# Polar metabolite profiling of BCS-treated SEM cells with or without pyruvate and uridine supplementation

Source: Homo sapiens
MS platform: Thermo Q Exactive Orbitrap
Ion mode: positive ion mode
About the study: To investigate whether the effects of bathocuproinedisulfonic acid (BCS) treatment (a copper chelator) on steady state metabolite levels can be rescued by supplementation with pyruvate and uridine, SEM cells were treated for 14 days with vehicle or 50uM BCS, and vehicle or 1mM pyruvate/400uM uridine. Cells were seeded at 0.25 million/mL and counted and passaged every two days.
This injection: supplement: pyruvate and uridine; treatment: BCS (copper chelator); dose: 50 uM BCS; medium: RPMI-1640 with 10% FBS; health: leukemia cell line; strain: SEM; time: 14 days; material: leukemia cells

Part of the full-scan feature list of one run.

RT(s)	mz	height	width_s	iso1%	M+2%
116	118.065	8.0e6	10	8	-
116	311.184	5.0e6	9	19	-
116	434.310	4.4e6	12	26	-
116	77.038	2.7e6	7	-	-
116	441.124	2.6e6	10	35	-
116	862.616	1.7e6	16	50	-
116	329.003	1.2e6	12	-	-
116	327.006	1.1e6	12	-	-
116	376.173	9.1e5	12	-	-
116	748.607	7.9e5	15	47	-
116	306.124	5.9e5	10	-	-
117	703.567	2.0e7	12	46	12
117	701.551	2.1e6	10	38	-
117	373.173	1.7e6	10	26	-
117	453.366	1.0e6	12	35	-
117	171.137	9.1e5	12	-	-
117	205.158	6.9e5	12	-	-
117	530.286	6.7e5	10	-	-
117	387.191	6.5e5	7	-	-
117	689.550	6.4e5	6	-	-
117	319.224	6.0e5	10	-	-
119	218.138	2.1e6	9	-	-
119	337.102	1.5e6	13	16	-
119	78.174	9.5e5	12	-	-
119	293.195	9.0e5	7	-	-
119	675.534	9.0e5	10	-	-
119	731.600	7.1e5	16	-	-
119	106.013	6.6e5	6	-	-
119	501.113	6.5e5	10	31	-
120	239.127	6.4e6	7	13	-
120	813.676	1.8e6	19	52	27
120	358.366	1.0e6	12	-	-
120	384.293	6.2e5	7	-	-
120	280.135	6.2e5	21	-	-
120	209.153	5.9e5	12	-	-
121	228.195	1.1e7	10	13	-
121	309.226	2.1e6	9	17	-
121	192.138	1.4e6	9	-	-
121	299.231	9.3e5	9	-	-
121	193.158	7.1e5	9	-	-
121	211.169	6.9e5	10	-	-
121	378.985	6.0e5	10	-	-
123	264.078	5.8e6	9	14	28
123	524.370	3.1e6	10	28	5
123	214.180	8.5e5	10	-	-
124	176.070	5.1e6	7	10	-
124	380.161	2.1e6	9	16	-
124	272.221	1.6e6	9	-	-
124	217.106	1.6e6	13	13	-
124	254.211	1.5e6	10	18	-
124	295.210	1.1e6	9	-	-
124	242.174	1.1e6	9	-	-
124	296.130	9.5e5	13	24	-
124	522.354	9.5e5	10	30	-
124	356.012	7.9e5	9	-	-
126	335.104	1.4e7	7	16	1
126	160.042	1.1e7	7	6	4
126	251.184	3.7e6	9	14	-
126	211.096	2.9e6	7	12	-
126	357.086	1.0e6	9	21	-
126	163.132	1.0e6	7	-	-
126	250.062	9.2e5	9	-	-
127	496.338	1.7e6	9	27	-
127	473.081	8.3e5	10	-	-
127	240.195	6.6e5	9	-	-
127	258.205	6.1e5	9	-	-
129	216.195	2.2e6	7	12	-
130	237.169	1.1e6	9	-	-
130	309.125	7.9e5	9	-	-
130	476.304	7.3e5	7	-	-
132	226.179	7.5e7	7	13	1
132	244.190	4.9e7	7	14	1
132	198.185	3.3e6	9	13	-
132	289.247	2.6e6	7	16	-
132	180.174	2.5e6	7	11	-
132	266.172	2.3e6	7	-	-
132	208.169	1.7e6	7	12	20
132	287.232	1.3e6	9	20	-
132	163.148	1.0e6	9	-	-
132	181.158	9.0e5	9	-	-
132	227.164	7.8e5	7	-	-
132	245.174	6.0e5	7	-	-
133	459.066	1.1e7	9	23	7
133	228.159	7.5e6	7	13	-
133	302.242	1.6e6	7	16	-
133	432.277	9.8e5	7	17	-
133	236.047	8.5e5	9	-	-
133	243.206	7.9e5	7	-	-
135	193.143	1.9e6	7	10	-
135	388.252	1.4e6	6	16	-
135	343.293	6.8e5	9	-	-
136	344.226	1.6e6	7	-	-
136	135.101	1.3e6	10	-	-
138	212.164	1.3e7	6	13	-
138	230.174	6.1e6	6	14	-
138	184.169	8.5e5	6	-	-
138	166.159	7.3e5	6	-	-
138	516.007	6.0e5	7	-	-
139	300.200	4.3e6	6	-	-
139	222.031	3.9e6	6	-	-
139	283.174	2.6e6	6	-	-
139	427.093	1.7e6	6	18	-
139	224.028	1.2e6	6	-	-
139	190.118	1.1e6	6	-	-
139	310.247	8.0e5	6	-	-
141	239.148	2.0e7	6	10	1
141	192.159	1.3e7	7	9	3
141	239.066	5.7e6	6	13	-
141	198.148	5.0e6	6	12	-
141	256.175	4.9e6	6	13	24
141	238.082	3.6e6	6	10	-
141	445.050	2.8e6	6	24	-
141	216.159	1.8e6	7	-	-
141	400.241	1.5e6	7	24	-
141	325.101	9.6e5	6	21	-
141	453.341	7.8e5	6	-	-
141	365.006	7.7e5	4	-	-
141	240.159	7.2e5	7	-	-
141	404.073	6.7e5	6	-	-
142	521.082	5.0e6	6	27	-
142	431.034	1.1e6	7	23	-
142	133.086	6.7e5	15	-	-
144	212.149	6.9e5	15	-	-
145	195.122	1.1e7	17	9	1
150	181.025	3.8e6	6	-	-
151	114.091	3.5e6	17	7	-
153	167.081	5.1e6	15	9	-
154	181.026	5.2e6	8	6	2
154	198.052	1.5e6	12	5	-
156	222.052	1.2e6	12	8	-
159	172.133	1.1e6	23	-	-
160	151.096	6.9e6	8	-	-
160	138.091	2.6e6	9	9	-
166	151.096	8.5e6	9	6	-
166	168.123	2.1e6	15	6	-
166	89.059	5.9e5	15	-	-
171	166.097	3.4e6	6	-	-
176	521.082	3.0e6	29	29	-
176	304.298	7.5e5	24	25	-
179	166.097	7.1e6	26	9	-
180	183.076	2.9e6	8	9	1
180	102.055	2.7e6	9	4	-
180	201.087	1.4e6	8	9	-
180	256.092	6.3e5	15	12	-
182	155.081	1.1e6	14	7	-
182	144.982	1.1e6	41	5	34
186	123.055	3.4e6	12	6	-
188	417.019	1.8e6	21	-	-
192	171.112	1.6e6	109	9	-
192	156.065	9.5e5	43	7	-
197	170.117	1.2e6	32	-	-
198	498.878	6.1e5	24	-	-
200	482.903	1.4e6	31	18	17
200	910.843	7.5e5	21	-	-
204	311.072	1.1e6	16	14	-
207	252.108	7.2e5	16	17	-
207	468.901	6.2e5	27	18	-
211	289.091	9.9e6	16	13	2
211	185.092	7.5e6	19	8	-
211	127.039	6.8e6	16	7	-
211	477.948	6.3e6	56	18	16
211	101.071	6.2e6	15	5	-
211	466.905	3.6e6	25	17	-
211	878.868	3.0e6	19	34	29
211	873.913	1.9e6	24	34	31
213	450.931	1.0e7	25	17	12
217	170.081	3.0e6	15	9	-
217	88.075	7.8e5	12	-	-
219	846.895	6.1e5	18	36	24
220	127.086	2.4e6	21	7	-
223	232.153	1.9e6	23	13	-
231	447.971	1.2e7	69	-	-
231	445.943	6.5e5	62	12	-
232	410.938	1.3e6	67	18	15
238	445.975	9.3e7	72	18	-
238	257.076	8.1e6	59	11	-
238	448.974	2.0e6	62	-	-
242	172.060	2.7e6	16	7	-
242	180.086	1.5e6	28	7	-
242	445.950	7.0e5	54	-	-
250	343.111	7.7e5	37	19	-
258	118.086	1.1e6	37	-	-
267	136.061	1.4e7	16	5	-
274	220.117	3.2e6	78	10	2
277	114.066	2.3e6	15	5	-
277	117.085	1.9e6	10	-	-
279	289.054	1.8e6	19	13	3
283	187.180	7.0e5	12	10	-
292	120.080	1.2e6	6	-	-
293	88.075	6.5e5	31	-	-
296	148.060	1.2e6	51	8	-
299	88.075	1.6e6	10	4	-
301	114.091	7.3e5	39	-	-
304	120.080	4.3e6	10	7	-
305	166.086	9.8e6	18	10	1
307	176.113	2.4e7	20	-	-
307	129.104	1.2e7	19	-	-
307	175.110	1.9e6	20	-	-
307	128.101	9.4e5	19	-	-
315	130.159	2.0e6	19	10	-
320	158.117	4.1e6	16	9	-
320	140.107	7.1e5	10	9	-
327	413.981	1.4e6	56	10	-
329	139.119	3.4e6	6	-	-
330	413.975	1.4e6	70	10	-
334	114.091	5.8e5	13	-	-
336	414.003	1.8e8	73	18	8
336	809.971	1.1e7	72	35	23
336	378.966	2.2e6	73	-	-
340	139.119	1.5e7	10	-	-
340	353.114	4.3e6	7	15	3
342	86.096	3.3e6	10	-	-
342	415.096	1.3e6	10	16	-
343	364.987	1.8e6	85	16	9
345	351.008	1.7e6	89	-	-
345	367.003	9.7e5	18	17	-
345	352.017	6.0e5	89	15	-
346	337.029	6.1e6	25	15	8
346	168.011	3.0e6	22	7	4
346	301.047	3.0e6	15	10	4
346	319.018	1.7e6	24	15	9
346	335.014	9.8e5	21	-	-
346	336.022	9.2e5	28	-	-
348	127.061	5.7e6	12	4	-
348	418.959	4.5e6	18	16	8
348	434.933	1.2e6	19	15	14
349	814.927	2.0e6	24	34	23
351	212.095	5.3e6	55	7	5
351	204.122	4.3e6	18	9	-
351	112.050	1.1e6	13	4	-
351	144.982	7.8e5	94	-	-
351	239.138	6.1e5	67	-	-
355	92.110	4.4e6	21	-	-
355	136.061	8.6e5	70	6	-
361	118.086	3.8e7	16	6	-
361	139.119	3.2e7	10	0	-
361	86.096	7.5e6	6	6	-
361	120.065	4.8e6	15	-	-
361	171.112	1.5e6	67	11	-
362	132.102	2.9e7	18	7	1
362	92.110	7.9e6	16	-	-
362	138.115	9.0e5	19	-	-
364	86.096	9.0e6	13	5	-
365	139.119	2.7e7	9	0	-
368	86.096	6.5e6	9	-	-
368	156.072	1.9e6	4	-	-
368	133.072	7.8e5	15	-	-
370	102.055	7.6e6	10	-	-
370	150.058	1.9e6	4	-	-
370	114.091	9.9e5	106	-	-
373	156.072	1.3e7	6	-	-
374	120.065	6.7e6	21	4	-
374	130.159	1.5e6	28	9	-
376	102.055	8.9e6	6	4	-
380	188.070	5.8e6	18	12	-
380	205.097	4.7e6	18	12	-
380	203.102	6.3e5	19	11	-
382	150.058	9.0e6	12	6	5
382	133.031	3.7e6	19	6	5
382	155.068	1.1e6	21	-	-
383	156.072	2.5e7	18	-	-
383	138.048	8.6e6	21	-	-
383	109.063	1.4e6	21	-	-
383	158.067	1.2e6	19	-	-
386	100.112	6.8e5	67	7	-
404	102.127	8.3e5	33	7	-
406	152.056	1.8e6	14	5	-
406	113.107	1.1e6	17	7	-
412	104.070	6.4e5	88	-	-
415	158.154	1.1e6	20	10	-
419	129.102	2.1e6	17	6	-
419	203.138	7.3e5	17	10	-
421	185.092	1.8e6	15	8	-
421	173.201	9.0e5	173	12	-
421	165.050	6.2e5	29	12	15
422	120.065	8.3e6	15	4	1
425	124.100	5.1e6	6	-	-
425	219.097	1.2e6	11	8	-
427	388.985	2.1e6	9	16	8
427	88.112	1.6e6	22	6	-
427	130.050	8.3e5	10	-	-
427	256.092	7.8e5	10	13	13
427	404.959	6.8e5	9	17	14
427	182.048	6.5e5	9	-	-
427	189.087	6.1e5	9	8	-
428	257.076	4.7e6	10	10	-
428	282.082	4.0e6	9	11	-
428	275.087	1.6e6	10	10	-
428	74.096	1.2e6	47	-	-
428	303.081	1.1e6	7	12	-
428	217.081	1.0e6	9	10	-
430	124.100	9.0e6	6	-	-
430	118.086	6.9e6	13	5	-
430	77.091	2.8e6	10	-	-
430	72.081	1.0e6	10	-	-
431	122.084	1.4e7	4	-	-
431	170.092	2.8e6	12	8	-
431	160.133	6.6e5	9	-	-
433	117.074	6.9e6	6	-	-
434	70.065	3.7e6	7	8	-
434	156.101	7.7e5	15	12	-
436	116.065	8.9e5	12	-	-
437	230.185	6.2e5	21	16	-
439	116.070	1.5e8	15	0	-
439	122.084	3.1e7	15	-	-
439	75.075	1.6e6	12	-	-
440	117.074	8.7e6	13	2	-
440	378.137	4.1e6	13	16	4
440	88.075	1.3e6	19	5	-
440	414.004	1.2e6	6	18	-
440	121.081	1.1e6	15	-	-
440	384.151	7.0e5	13	14	-
442	116.075	9.0e5	16	15	82
443	263.075	4.9e6	19	10	2
443	245.065	1.5e6	18	9	-
448	136.075	3.0e6	6	-	-
449	217.081	6.8e5	14	-	-
452	192.108	3.0e7	14	0	1
452	182.081	1.4e7	12	9	-
452	174.084	6.5e6	12	-	-
452	145.099	5.5e6	14	-	-
452	165.054	3.5e6	12	11	-
452	130.067	1.9e6	12	-	-
452	191.105	1.9e6	14	-	-
452	127.076	1.1e6	11	-	-
452	156.074	1.1e6	11	-	-
452	123.044	9.7e5	12	-	-
452	454.175	9.6e5	11	12	-
454	256.092	2.5e6	15	11	-
455	170.092	2.2e6	18	7	-
457	130.159	9.2e5	71	-	-
469	162.112	6.7e6	12	8	1
472	274.103	6.9e5	12	12	-
474	146.117	2.8e6	12	7	-
483	175.107	2.2e6	12	7	-
486	166.053	6.1e6	11	5	4
486	172.067	1.6e6	9	-	-
486	198.089	7.3e5	11	-	-
489	203.066	1.3e6	19	9	-
493	232.081	2.9e6	21	11	-
493	215.055	1.0e6	21	11	-
495	247.057	9.5e6	9	7	2
495	269.039	3.0e6	9	6	-
495	438.098	1.4e6	9	12	-
495	173.021	6.0e5	9	-	-
495	205.068	5.8e5	13	-	-
496	323.011	6.5e6	12	7	8
496	319.003	2.2e6	10	11	9
498	74.096	2.8e6	69	6	-
498	202.034	1.6e6	9	7	-
498	344.992	1.2e6	10	11	-
499	338.048	2.9e6	13	-	-
499	336.051	1.6e6	13	-	-
499	444.054	1.3e6	13	-	-
499	338.340	1.2e6	10	26	-
499	130.050	6.8e5	13	-	-
499	250.091	6.2e5	19	-	-
501	192.050	5.6e7	13	7	1
501	212.095	1.9e7	15	7	4
501	174.039	1.8e7	9	7	1
501	210.060	5.1e6	9	7	-
501	337.029	4.1e6	10	14	9
501	713.060	3.9e6	13	8	81
501	711.063	3.2e6	13	10	-
501	190.034	2.3e6	12	7	21
501	340.045	2.3e6	13	-	-
501	214.032	2.3e6	13	8	-
501	225.071	2.1e6	12	7	-
501	717.054	1.8e6	13	7	44
501	208.045	1.8e6	12	7	-
501	156.029	1.8e6	10	6	-
501	709.066	1.7e6	13	8	-
501	146.044	1.6e6	10	-	-
501	446.051	1.4e6	12	-	-
501	319.018	1.4e6	12	15	-
501	148.060	1.1e6	13	-	-
501	179.040	1.1e6	15	-	-
501	177.043	1.1e6	15	-	-
501	342.042	1.0e6	13	-	-
501	257.076	1.0e6	13	10	-
501	448.048	9.0e5	12	-	-
501	285.046	8.6e5	13	-	-
501	173.055	8.5e5	65	-	-
501	147.028	8.5e5	7	-	-
501	239.138	7.6e5	19	14	-
501	144.029	7.1e5	13	-	-
501	499.055	7.1e5	13	-	-
501	128.034	6.9e5	9	-	-
501	283.048	6.2e5	12	-	-
501	391.051	6.1e5	13	-	-
501	176.055	6.0e5	9	-	-
501	129.018	5.9e5	7	-	-
502	232.042	7.8e6	12	7	1
502	209.076	2.2e6	12	8	-
502	171.112	1.6e6	110	-	-
502	104.070	1.6e6	57	6	-
502	191.066	1.2e6	16	11	-
502	233.026	6.9e5	9	-	-
502	248.016	6.5e5	12	-	-
504	230.026	1.5e6	23	9	-
